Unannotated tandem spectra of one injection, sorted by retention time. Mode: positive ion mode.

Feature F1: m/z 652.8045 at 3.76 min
intense: m/z 129.1009	226.1218	652.8050
moderate: m/z 130.0839	130.1020	147.1125	201.0877	213.0909	227.0664	227.1254	243.1344	244.1296	258.1505	259.1426	276.1550	332.1304	344.1245	389.2473	415.1649	416.1541	466.7248	468.2111	544.2050	545.2100	589.3207
faint: m/z 102.0530	291.1470	516.2242

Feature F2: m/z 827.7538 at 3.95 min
intense: m/z 129.1023	185.0924	213.0870	226.1181	827.7639
moderate: m/z 130.1050	183.1474	195.0739	202.1169	209.0877	212.1409	215.1380	216.1350	219.0785	231.0961	240.0976	240.1348	243.1363	244.1279	258.1103	313.1882	351.1653	359.1554	391.2001	424.2152	442.2251	544.2043	825.9635

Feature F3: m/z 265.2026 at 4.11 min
intense: m/z 198.1549	244.1786	265.2024
moderate: m/z 213.1657	214.1679	235.1761	245.1823
faint: m/z 140.1068	161.1325	206.1754	236.1738	242.1887	256.1989

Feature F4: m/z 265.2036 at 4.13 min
intense: m/z 244.1795	265.2028
moderate: m/z 198.1556	206.1706	207.1608	235.1738
faint: m/z 107.0843	112.1110	119.0859	121.0998	126.0938	140.1064	143.0828	145.1015	157.0996	171.1168	173.1337	199.1594	205.1618	214.1673	215.1790	236.1792	242.1883	245.1796	256.1968

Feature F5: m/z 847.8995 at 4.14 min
intense: m/z 129.1014	226.1199	244.1277	847.9012
moderate: m/z 147.1177	213.0821	262.1451	355.1587	373.1750	409.2077	410.2239	427.1891	470.2295	537.2943	726.8545	786.3222	807.9939	839.3988

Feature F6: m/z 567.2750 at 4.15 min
intense: m/z 129.1022	565.6024
moderate: m/z 213.0865	226.1198	240.1323	262.1405	409.2075
faint: m/z 102.0540	185.0908	244.1283	344.1263	537.3055

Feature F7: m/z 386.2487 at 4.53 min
intense: m/z 386.2514
moderate: m/z 98.0935	116.1058	158.1178

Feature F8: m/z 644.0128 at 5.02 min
intense: m/z 333.0634
moderate: m/z 334.0688	335.0616
faint: m/z 603.3963	603.8863	644.0141

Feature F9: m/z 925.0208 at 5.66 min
intense: m/z 922.0112	923.0111
faint: m/z 677.9735	789.9857	922.2269

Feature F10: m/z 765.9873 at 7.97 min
intense: m/z 184.0724	459.2464	518.3211	519.3237
moderate: m/z 104.1060	460.2543	496.3444	520.3271	627.5466
faint: m/z 95.0841	461.2585	762.9606	763.4772	763.9989

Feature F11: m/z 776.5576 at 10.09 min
intense: m/z 146.9816	184.0696	575.5020	597.4827
moderate: m/z 109.1017	721.4658	774.5292	776.5639

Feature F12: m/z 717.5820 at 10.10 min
intense: m/z 184.0728	717.5892
moderate: m/z 185.0759
faint: m/z 124.9994

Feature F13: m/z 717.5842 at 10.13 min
intense: m/z 184.0722
moderate: m/z 185.0715	717.5866
faint: m/z 337.2754

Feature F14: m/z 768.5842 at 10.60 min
intense: m/z 184.0740
moderate: m/z 185.0761	766.5698	768.5859
faint: m/z 146.9812	627.5344

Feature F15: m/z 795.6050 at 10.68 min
intense: m/z 184.0736
moderate: m/z 185.0768	792.5831	795.6058
faint: m/z 124.9995	791.5720	793.5900

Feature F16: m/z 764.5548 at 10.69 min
intense: m/z 184.0734
moderate: m/z 185.0758
faint: m/z 124.9997

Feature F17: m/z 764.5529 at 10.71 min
intense: m/z 184.0734
faint: m/z 124.9986	185.0764

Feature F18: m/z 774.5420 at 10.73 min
intense: m/z 184.0729	770.5959	774.5475
moderate: m/z 125.0007	146.9820	164.0073	185.0775	186.0769	279.2747	389.2999	771.6045	772.5832
faint: m/z 385.2700	755.5371	769.5491

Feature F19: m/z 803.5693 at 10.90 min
intense: m/z 146.9812	184.0732	601.5161	623.4980	624.4946	743.4822	747.4916	748.4957	757.5139	790.5593
moderate: m/z 185.0746	611.5328	619.5010	621.4858	633.5162	731.4966	745.4864	758.5160	784.5943	791.5693	800.5726	800.6591	801.6632	803.5699

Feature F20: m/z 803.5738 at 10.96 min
intense: m/z 146.9799	184.0744	601.5167	623.4954	624.5043	747.4857	790.5653	795.5970
moderate: m/z 602.5256	619.4974	621.4894	622.4756	623.4417	633.5222	742.5211	743.4844	746.5608	748.4921	757.5123	780.5568	784.6005	791.5514	791.5978	794.5786	799.5317	800.5620	800.6512	803.5734

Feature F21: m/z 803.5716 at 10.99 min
intense: m/z 146.9819	184.0742	601.5189	623.5031	624.5051	747.4914	794.6097
moderate: m/z 185.0744	634.5257	731.5086	743.5107	746.5712	748.4886	757.5138	790.5704	800.5554	801.5441	801.6846	803.5724

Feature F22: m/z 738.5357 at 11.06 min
intense: m/z 184.0729
moderate: m/z 146.9814	734.5514	738.5456
faint: m/z 166.0607	186.0795	537.4938	559.4797

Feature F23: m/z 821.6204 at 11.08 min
intense: m/z 184.0728	818.5947
moderate: m/z 146.9820	634.5236	759.5045	816.5784	817.5911	819.5931	821.6216
faint: m/z 754.5421	806.5626

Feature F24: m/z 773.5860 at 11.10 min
intense: m/z 184.0737
moderate: m/z 185.0746	769.5801	770.5950	773.5834
faint: m/z 124.9993	146.9805	186.0767	771.5956

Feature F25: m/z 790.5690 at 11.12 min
intense: m/z 184.0731
moderate: m/z 146.9819	603.5309	790.5705
faint: m/z 125.0001	186.0786	604.5294	607.4977	732.5063	786.5887

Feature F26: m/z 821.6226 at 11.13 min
intense: m/z 184.0737	818.5922
moderate: m/z 125.0006	146.9821	185.0736	186.0765	613.5235	758.4951	774.5172	806.5604	816.5950	817.5894	819.6001	821.6270
faint: m/z 807.5826

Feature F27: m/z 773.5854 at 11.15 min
intense: m/z 184.0732
moderate: m/z 185.0755	769.5887	770.5913	773.5851
faint: m/z 124.9985	146.9828	186.0795	771.5803

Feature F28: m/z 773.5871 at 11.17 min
intense: m/z 184.0736
moderate: m/z 185.0771	769.5893	770.5952	773.5876
faint: m/z 124.9986	186.0777

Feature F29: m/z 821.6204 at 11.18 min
intense: m/z 146.9820	184.0735
moderate: m/z 807.5753	817.5892	818.5886	819.5779	819.5964	821.6251
faint: m/z 185.0750	601.5088	758.5027

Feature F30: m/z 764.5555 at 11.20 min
intense: m/z 184.0735
moderate: m/z 146.9815	764.5544
faint: m/z 124.9985	185.0767	563.5050

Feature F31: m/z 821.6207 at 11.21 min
intense: m/z 184.0729
moderate: m/z 146.9823	185.0770	634.5274	816.5843	817.5869	818.5966	819.6003	821.6238
faint: m/z 758.5148	759.4959	807.5676

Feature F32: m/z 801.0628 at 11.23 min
intense: m/z 184.0722
moderate: m/z 146.9812	185.0744	186.0744	601.5111	623.4948	649.5344	731.5147	735.4835	746.5707	747.4865	768.5489	769.5564	780.5546	790.5584	791.5732	794.5706	795.5863	796.5881	797.6069	798.5823	799.5427

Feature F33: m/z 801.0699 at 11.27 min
intense: m/z 184.0744
moderate: m/z 146.9818	185.0759	186.0733	614.4824	621.5018	623.5068	649.5063	740.5521	743.5024	781.5627	790.5587	791.5875	794.5693	796.5784	797.5975	798.5916	799.5321
faint: m/z 742.5812	746.5760	757.5038	772.5976

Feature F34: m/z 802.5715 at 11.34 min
intense: m/z 146.9815	184.0729	802.5725
moderate: m/z 125.0034	127.1487	185.0737	293.2848	294.2840	313.2692	467.2453	491.2471	601.5192	619.5032	621.4733	623.4974	745.5117	747.4885	782.5626	794.5518	795.5800	798.6085	799.5977	800.5413	800.5932
faint: m/z 624.4949	768.5580	780.5601	794.5760

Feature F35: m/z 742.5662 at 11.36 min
intense: m/z 184.0738
moderate: m/z 740.5565	742.5640
faint: m/z 146.9825	185.0747	603.5354

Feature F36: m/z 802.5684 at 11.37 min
intense: m/z 146.9814	184.0735	802.5692
moderate: m/z 185.0756	601.5052	621.4913	623.5034	743.5097	747.4908	781.5485	798.5884	799.6117	800.6250
faint: m/z 124.9993	313.2737	491.2468	619.4978	620.5130	624.5256	744.4995	768.5652	769.5718	782.5478	795.5809	800.5451

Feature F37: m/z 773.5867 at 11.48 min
intense: m/z 184.0737
moderate: m/z 185.0750	770.6025	771.6068	773.5897
faint: m/z 124.9980	769.5883

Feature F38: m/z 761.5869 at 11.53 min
intense: m/z 184.0742	758.5671
moderate: m/z 124.9978	146.9804	185.0771	757.5571	759.5725	761.5909
faint: m/z 186.0779	734.5692	756.5509

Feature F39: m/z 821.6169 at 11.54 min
intense: m/z 184.0738
moderate: m/z 124.9976	146.9821	185.0740	551.4997	570.5194	573.4712	756.5452	757.5623	810.6045	811.5901	817.5945	818.6035	821.6257
faint: m/z 239.2399	547.4668	552.5110	571.5178	637.5380	697.4755	754.5854	758.5060	804.5473	806.5744	807.5810	819.5931

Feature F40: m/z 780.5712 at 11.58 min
intense: m/z 184.0728
moderate: m/z 146.9806	734.5708	756.5515	780.5784
faint: m/z 124.9996	185.0768	551.5043	649.5184	757.5659

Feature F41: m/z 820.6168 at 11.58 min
intense: m/z 184.0735
moderate: m/z 146.9827	649.5128	650.5241	697.4699	756.5529	810.5947	811.5957	816.5917	817.5935	818.6033	820.6197
faint: m/z 124.9982	185.0750	551.4906	573.4762	758.5091	812.6002

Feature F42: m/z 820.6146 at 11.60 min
intense: m/z 184.0728
moderate: m/z 124.9977	146.9816	185.0751	810.5940	811.5918	816.5858	817.6317	820.6117
faint: m/z 551.4988	573.4799	649.5133	756.5464	773.4986	812.6056	816.6320	817.5922	818.6014

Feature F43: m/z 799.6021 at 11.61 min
intense: m/z 184.0732
moderate: m/z 125.0019	146.9818	185.0745	782.5709	795.6054	796.5197	796.6151	799.5943
faint: m/z 186.0756	734.5635	760.5727	797.5406	797.6230

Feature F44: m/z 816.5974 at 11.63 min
intense: m/z 184.0738	185.0760	812.6064
moderate: m/z 186.0775	813.6092	816.5861
faint: m/z 124.9989	146.9805

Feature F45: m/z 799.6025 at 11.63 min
intense: m/z 184.0726
moderate: m/z 146.9823	185.0770	186.0754	782.5646	796.6157	797.6277	799.6047
faint: m/z 627.5109	649.5115	650.5436	756.5571	757.5557	759.5521	760.5868	761.5949	773.5031	795.6136	796.5261	797.5642

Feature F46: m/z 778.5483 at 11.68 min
intense: m/z 146.9827	184.0731	577.5125	778.5469
moderate: m/z 185.0730	389.2989	390.2711	599.4976	723.5089	734.5637	756.5491	757.5664	774.5364	775.5474	775.6341

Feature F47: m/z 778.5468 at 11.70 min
intense: m/z 146.9824	184.0729	756.5546	775.5501
moderate: m/z 120.9679	124.9987	185.0745	389.3034	467.2444	577.5198	599.4940	723.5047	734.5703	757.5579	774.5437	776.5446	778.5443

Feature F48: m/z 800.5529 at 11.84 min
intense: m/z 184.0727
moderate: m/z 124.9997	146.9803	649.5278	756.5517	760.5839	761.5737	762.5952	782.5595	783.5587	796.5328	796.6240	797.5240	797.5995	798.5768	800.5464
faint: m/z 757.5305	798.5472

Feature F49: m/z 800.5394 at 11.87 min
intense: m/z 184.0739
moderate: m/z 146.9822	185.0748	186.0767	599.4985	649.5231	756.5486	761.5947	782.5757	783.5801	796.5110	796.5996	797.5975	798.6008
faint: m/z 167.9785	338.2804	573.4860	797.5278

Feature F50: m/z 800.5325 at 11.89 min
intense: m/z 146.9812	184.0732
moderate: m/z 185.0732	325.2710	467.2526	551.5197	599.5002	600.5201	649.5179	756.5560	758.5611	760.5916	761.5919	782.5707	796.5218	796.6141	797.5224	797.6101	798.5794

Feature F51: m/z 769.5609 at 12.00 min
intense: m/z 184.0740
moderate: m/z 146.9816	185.0738	599.4992	756.5504	757.5566	760.5859	761.5875
faint: m/z 577.5175	600.5067	723.4962	724.4875	758.5581	766.5684	767.5727

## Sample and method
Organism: Homo sapiens
Acquired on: maXis
Preparation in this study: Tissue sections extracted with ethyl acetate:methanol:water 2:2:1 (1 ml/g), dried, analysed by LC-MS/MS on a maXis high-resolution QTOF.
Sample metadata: clinical group: cystic fibrosis; extract: ethyl acetate:methanol:water 2:2:1; material: lung tissue
Data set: Cystic Fibrosis Human lung tissue
Accession: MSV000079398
